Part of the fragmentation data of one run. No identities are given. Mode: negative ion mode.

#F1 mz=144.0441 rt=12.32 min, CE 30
{"peaks": [[74.0230, 62], [83.0486, 59], [99.9244, 448], [100.9244, 164], [100.9320, 65], [101.0595, 68], [101.9228, 390], [101.9287, 64], [115.9194, 1000], [144.0444, 803]]}

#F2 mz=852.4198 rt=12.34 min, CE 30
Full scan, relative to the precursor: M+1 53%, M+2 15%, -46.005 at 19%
{"peaks": [[255.2331, 871], [256.2375, 175], [281.2488, 428], [283.1344, 225], [284.2480, 139], [303.2333, 803], [328.1931, 1000], [328.2321, 151], [329.1964, 147], [329.2480, 683]]}

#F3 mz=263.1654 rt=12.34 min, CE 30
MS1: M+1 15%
{"peaks": [[52.9842, 9], [96.9584, 16], [106.9522, 10], [219.1749, 107], [263.1656, 1000]]}

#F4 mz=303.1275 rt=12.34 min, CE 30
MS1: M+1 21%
{"peaks": [[59.0117, 8], [67.0223, 9], [96.9586, 386], [125.0338, 42], [136.0249, 10], [158.1759, 10], [246.0552, 10], [303.1278, 1000]]}

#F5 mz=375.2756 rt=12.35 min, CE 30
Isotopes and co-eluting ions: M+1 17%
{"peaks": [[56.9281, 636], [58.9938, 618], [61.9867, 932], [94.9787, 876], [100.9410, 865], [130.9008, 809], [131.1283, 934], [216.7512, 741], [342.3149, 1000]]}

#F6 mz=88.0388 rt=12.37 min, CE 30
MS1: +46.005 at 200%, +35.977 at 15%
{"peaks": [[59.0123, 68], [71.0124, 47], [72.9915, 6], [88.0389, 1000]]}

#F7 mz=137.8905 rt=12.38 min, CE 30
{"peaks": [[65.9966, 63], [93.0331, 418], [93.0441, 64], [94.0282, 103], [94.0360, 80], [95.0233, 23], [99.9243, 94], [109.0029, 419], [111.0072, 37], [137.8904, 1000]]}

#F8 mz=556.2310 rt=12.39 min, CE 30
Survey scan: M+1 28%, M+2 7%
{"peaks": [[61.9868, 1000]]}

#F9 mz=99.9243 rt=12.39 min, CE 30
{"peaks": [[57.0330, 61], [59.0123, 40], [71.0123, 34], [73.0279, 49], [99.9243, 1000]]}

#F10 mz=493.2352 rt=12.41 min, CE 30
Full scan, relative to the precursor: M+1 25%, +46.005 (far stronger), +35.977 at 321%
{"peaks": [[98.0228, 43], [146.0599, 33], [156.8479, 11], [220.8526, 17], [227.1074, 1000], [228.1108, 68], [301.1454, 42], [326.1402, 384], [327.1419, 18], [458.1306, 13]]}

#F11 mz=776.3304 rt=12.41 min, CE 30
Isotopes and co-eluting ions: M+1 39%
{"peaks": [[199.0759, 1000], [227.1077, 917], [228.1118, 83], [253.2177, 218], [255.2336, 212], [273.1135, 182], [301.1448, 178], [354.1347, 84], [538.2612, 500], [582.2505, 87]]}

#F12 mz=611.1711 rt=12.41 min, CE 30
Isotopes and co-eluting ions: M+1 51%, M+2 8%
{"peaks": [[114.9324, 11], [116.9271, 1000], [117.9271, 39]]}

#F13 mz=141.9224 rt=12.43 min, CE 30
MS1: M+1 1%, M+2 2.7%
{"peaks": [[99.9243, 1000], [100.9244, 77], [109.9325, 116], [141.9225, 117]]}

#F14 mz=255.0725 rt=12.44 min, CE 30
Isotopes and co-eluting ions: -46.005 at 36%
{"peaks": [[60.0180, 104], [219.8451, 1000]]}

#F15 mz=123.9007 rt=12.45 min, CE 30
{"peaks": [[66.0333, 137], [68.9964, 37], [80.0488, 62], [82.0280, 66], [94.0283, 1000], [94.9792, 34], [95.0124, 136], [96.0440, 255], [122.0237, 66], [123.9007, 970]]}

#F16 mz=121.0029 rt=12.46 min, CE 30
{"peaks": [[59.0721, 23], [61.9869, 339], [65.9970, 701], [66.0333, 37], [70.0281, 37], [93.0329, 56], [94.0284, 1000], [95.0238, 32], [121.0037, 244]]}

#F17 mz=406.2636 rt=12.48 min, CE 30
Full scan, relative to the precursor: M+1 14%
{"peaks": [[94.9790, 16], [226.9861, 83], [227.9864, 77], [228.9837, 44], [269.0338, 66], [270.0351, 65], [271.0321, 47], [274.8813, 53], [325.2200, 61], [406.2640, 1000]]}

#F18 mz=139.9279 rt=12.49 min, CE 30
{"peaks": [[68.0124, 26], [96.0075, 24], [96.0442, 113], [97.9299, 1000], [98.0233, 111], [99.9243, 125], [107.9377, 54], [111.0069, 21], [122.0231, 22], [139.9275, 101]]}

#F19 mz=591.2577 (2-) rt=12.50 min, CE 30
{"peaks": [[85.0278, 66], [113.0228, 110], [224.0692, 115], [305.2491, 1000], [306.2525, 457], [530.3253, 181], [531.3311, 103], [582.2507, 89], [783.3984, 61], [963.4614, 51]]}

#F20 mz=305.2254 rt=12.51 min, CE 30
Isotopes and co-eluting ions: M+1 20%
{"peaks": [[78.9572, 15], [191.0685, 16], [193.0992, 242], [194.1022, 7], [305.2255, 1000]]}

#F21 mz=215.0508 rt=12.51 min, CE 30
{"peaks": [[59.0119, 25], [69.9771, 13], [116.9267, 17], [129.0357, 14], [134.1128, 13], [134.8629, 14], [177.9021, 17], [197.1183, 22], [215.0509, 1000]]}

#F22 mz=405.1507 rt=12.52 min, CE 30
{"peaks": [[78.9575, 281], [115.9192, 347], [116.9275, 125], [179.8914, 498], [180.9002, 110], [196.8940, 520], [226.9865, 943], [269.0341, 777], [277.0307, 1000], [405.1512, 486]]}

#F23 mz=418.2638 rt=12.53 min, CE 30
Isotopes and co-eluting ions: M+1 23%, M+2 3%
{"peaks": [[61.9865, 6], [91.0368, 5], [94.9790, 6], [154.8323, 5], [278.7511, 5], [304.9639, 6], [418.2641, 1000]]}

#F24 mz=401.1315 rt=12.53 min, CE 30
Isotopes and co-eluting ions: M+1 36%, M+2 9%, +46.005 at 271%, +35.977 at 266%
{"peaks": [[238.9877, 13], [251.0238, 69], [269.0344, 1000], [270.0346, 90], [287.0445, 39], [305.2231, 12]]}

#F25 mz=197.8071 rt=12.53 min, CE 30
{"peaks": [[72.0076, 369], [125.0151, 194], [130.9915, 121], [137.0148, 152], [151.0600, 234], [160.8411, 354], [162.0551, 73], [162.8381, 829], [181.0052, 827], [197.8075, 1000]]}

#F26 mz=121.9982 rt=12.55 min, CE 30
{"peaks": [[61.9868, 141], [65.9969, 184], [66.0331, 93], [79.0287, 27], [93.0333, 24], [94.0283, 1000], [94.9794, 35], [95.0125, 213], [95.0236, 39], [121.9986, 97]]}

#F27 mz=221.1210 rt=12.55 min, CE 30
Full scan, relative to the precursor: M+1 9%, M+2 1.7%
{"peaks": [[71.0486, 771], [80.0877, 201], [106.9873, 222], [121.0279, 281], [134.0358, 1000], [180.0424, 258], [206.0223, 273]]}

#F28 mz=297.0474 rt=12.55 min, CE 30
{"peaks": [[59.0122, 9], [74.9890, 12], [149.0083, 324], [151.8673, 8], [264.9855, 155], [265.9836, 14], [281.0158, 273], [282.0162, 16], [282.9953, 43], [297.0475, 1000]]}

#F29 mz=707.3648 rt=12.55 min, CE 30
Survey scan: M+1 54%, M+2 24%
{"peaks": [[92.6735, 11], [193.0992, 23], [305.2257, 1000], [306.2293, 72]]}

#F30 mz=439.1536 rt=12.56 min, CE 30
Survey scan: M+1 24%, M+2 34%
{"peaks": [[61.9868, 978], [269.0350, 1000], [270.0334, 174], [271.0329, 165], [287.3014, 141]]}

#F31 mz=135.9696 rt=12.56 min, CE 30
{"peaks": [[65.9969, 39], [80.9636, 116], [92.0239, 439], [92.0489, 91], [93.0331, 657], [93.0440, 84], [99.9243, 164], [100.9245, 37], [109.0029, 574], [135.9697, 1000]]}

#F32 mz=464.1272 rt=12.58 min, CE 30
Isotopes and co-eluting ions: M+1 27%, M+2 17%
{"peaks": [[61.9869, 1000], [419.0561, 18]]}

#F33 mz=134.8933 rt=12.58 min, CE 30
{"peaks": [[92.0239, 36], [99.9242, 13], [134.8934, 1000]]}

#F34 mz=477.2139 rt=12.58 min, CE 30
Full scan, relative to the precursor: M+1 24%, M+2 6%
{"peaks": [[78.9572, 21], [116.9268, 33], [140.0104, 18], [152.9945, 11], [196.0375, 121], [214.0483, 23], [281.2491, 1000]]}

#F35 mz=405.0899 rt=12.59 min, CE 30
{"peaks": [[61.9865, 76], [78.9576, 93], [115.9193, 135], [179.8914, 156], [196.8940, 215], [226.9865, 1000], [227.9861, 89], [269.0343, 776], [270.0355, 109], [277.0306, 380]]}

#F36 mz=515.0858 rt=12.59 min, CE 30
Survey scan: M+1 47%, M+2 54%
{"peaks": [[61.9867, 18], [68.9939, 35], [112.9842, 129], [214.9137, 34], [305.2261, 51], [347.0118, 1000], [348.0120, 120], [365.0218, 18], [461.0994, 193], [462.1009, 39]]}

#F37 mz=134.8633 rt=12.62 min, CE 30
{"peaks": [[92.0239, 1000], [99.9242, 331], [134.8658, 481]]}

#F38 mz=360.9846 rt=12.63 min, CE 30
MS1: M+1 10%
{"peaks": [[137.9957, 77], [226.9870, 64], [227.9864, 82], [228.9836, 89], [249.9906, 93], [270.0322, 50], [271.0316, 75], [287.9883, 645], [325.2196, 75], [360.9847, 1000]]}

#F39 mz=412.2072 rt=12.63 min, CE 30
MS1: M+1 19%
{"peaks": [[61.9866, 20], [124.0058, 18], [147.8327, 14], [177.0483, 1000], [178.0512, 20], [191.0632, 27], [221.0377, 60], [276.1670, 609], [277.1717, 55], [334.2296, 151]]}

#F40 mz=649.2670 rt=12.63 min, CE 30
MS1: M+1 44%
{"peaks": [[61.9867, 34], [78.9572, 58], [199.0756, 1000], [209.0370, 33], [273.1143, 226], [455.1878, 64], [510.5005, 41]]}

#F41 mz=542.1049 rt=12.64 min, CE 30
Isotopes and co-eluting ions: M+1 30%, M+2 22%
{"peaks": [[61.9869, 1000], [152.9945, 90], [255.2339, 110], [256.2364, 149], [257.2390, 27], [274.8796, 10]]}

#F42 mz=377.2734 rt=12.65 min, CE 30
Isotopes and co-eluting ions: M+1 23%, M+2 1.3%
{"peaks": [[61.9867, 517], [94.9789, 1000], [204.1070, 577], [212.1553, 552], [219.0510, 496], [257.8944, 542], [331.2692, 587]]}

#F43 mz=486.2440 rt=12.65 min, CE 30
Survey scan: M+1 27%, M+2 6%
{"peaks": [[82.9525, 34], [84.9493, 12], [227.0640, 32], [371.2168, 1000], [372.2200, 140]]}

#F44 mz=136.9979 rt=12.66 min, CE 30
{"peaks": [[65.9970, 124], [80.9634, 64], [93.0331, 1000], [93.0442, 156], [94.0280, 74], [99.9242, 129], [109.0029, 897]]}

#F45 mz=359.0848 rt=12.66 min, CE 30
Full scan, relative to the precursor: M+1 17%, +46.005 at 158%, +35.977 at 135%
{"peaks": [[94.9788, 42], [208.9756, 109], [210.9549, 80], [226.9865, 1000], [227.9863, 116], [251.0230, 45], [269.0345, 736], [270.0346, 88], [323.2060, 40], [341.2167, 38]]}

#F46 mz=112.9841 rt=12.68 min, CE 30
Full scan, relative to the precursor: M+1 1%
{"peaks": [[57.0328, 28], [68.0124, 12], [68.9941, 1000], [69.0330, 39], [70.0279, 11], [85.0028, 98], [85.0280, 91], [97.9296, 23], [112.9845, 72]]}

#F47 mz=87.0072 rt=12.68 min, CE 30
{"peaks": [[59.0119, 134], [62.9370, 27], [70.9995, 35], [87.0072, 1000]]}

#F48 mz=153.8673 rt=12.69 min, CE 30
{"peaks": [[82.0281, 55], [96.0073, 56], [109.0280, 168], [110.0591, 59], [120.8955, 144], [121.8953, 58], [123.0435, 85], [124.0391, 99], [126.0183, 189], [153.8674, 1000]]}

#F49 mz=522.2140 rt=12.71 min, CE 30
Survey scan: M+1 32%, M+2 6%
{"peaks": [[66.0175, 495], [78.9572, 480], [82.9519, 938], [84.9494, 745], [391.2382, 906], [436.2851, 1000]]}

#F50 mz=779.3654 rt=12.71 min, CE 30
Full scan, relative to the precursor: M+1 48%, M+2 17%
{"peaks": [[61.9866, 12], [227.1075, 1000], [228.1105, 92], [301.1446, 167], [357.1716, 88], [585.2874, 175], [586.2883, 41], [659.3237, 89]]}

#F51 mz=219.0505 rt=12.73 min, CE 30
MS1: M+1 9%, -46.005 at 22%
{"peaks": [[88.0388, 1000], [126.9684, 127], [146.0815, 190], [172.9574, 541], [178.1033, 151], [186.9705, 196]]}

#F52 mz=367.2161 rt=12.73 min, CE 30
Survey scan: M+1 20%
{"peaks": [[87.0496, 10], [87.8790, 11], [94.9791, 81], [108.0657, 11], [139.9988, 12], [145.0004, 65], [171.0036, 14], [298.9943, 51], [333.6549, 10], [367.2162, 1000]]}

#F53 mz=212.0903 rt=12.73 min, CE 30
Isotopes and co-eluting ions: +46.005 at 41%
{"peaks": [[92.0490, 1000], [93.0523, 123]]}

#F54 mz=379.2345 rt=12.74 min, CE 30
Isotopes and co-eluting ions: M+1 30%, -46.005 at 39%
{"peaks": [[167.0491, 35], [275.1502, 264], [333.2294, 1000], [334.2309, 197]]}

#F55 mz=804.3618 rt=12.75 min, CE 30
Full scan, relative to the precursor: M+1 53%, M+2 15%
{"peaks": [[227.1074, 1000], [228.1107, 76], [255.2334, 69], [279.2334, 94], [280.2365, 83], [301.1450, 173], [382.1668, 108], [566.2921, 215], [610.2820, 86], [640.3306, 97]]}

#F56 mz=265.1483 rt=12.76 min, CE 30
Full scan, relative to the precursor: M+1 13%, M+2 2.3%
{"peaks": [[96.9586, 260], [265.1483, 1000]]}

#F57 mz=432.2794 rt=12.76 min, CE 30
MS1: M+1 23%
{"peaks": [[61.9864, 5], [152.9953, 17], [377.4606, 5], [432.2796, 1000]]}

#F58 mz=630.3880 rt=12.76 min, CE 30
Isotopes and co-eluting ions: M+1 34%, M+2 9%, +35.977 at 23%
{"peaks": [[110.0234, 185], [126.0183, 450], [127.0499, 542], [164.0706, 900], [181.0615, 171], [226.2168, 168], [283.2395, 1000], [319.1775, 282], [376.1970, 145], [630.3882, 673]]}

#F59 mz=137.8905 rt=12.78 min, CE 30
{"peaks": [[65.9967, 70], [93.0331, 368], [94.0281, 88], [94.0359, 24], [99.9244, 85], [109.0029, 393], [110.0060, 23], [111.0185, 24], [123.0305, 23], [137.8904, 1000]]}

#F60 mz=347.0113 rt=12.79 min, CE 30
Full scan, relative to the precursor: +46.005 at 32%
{"peaks": [[134.9962, 24], [141.1004, 22], [199.0752, 33], [214.9136, 330], [215.9417, 21], [262.2875, 25], [329.0014, 178], [334.9754, 40], [347.0117, 1000]]}

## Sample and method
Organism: Mus musculus
Acquired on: Thermo Q Exactive Orbitrap
Run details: method: negative mode; strain: C57BL/6; treatment: unilateral ischemia-reperfusion (UIR); material: kidney; time: day 21 after surgery
Title: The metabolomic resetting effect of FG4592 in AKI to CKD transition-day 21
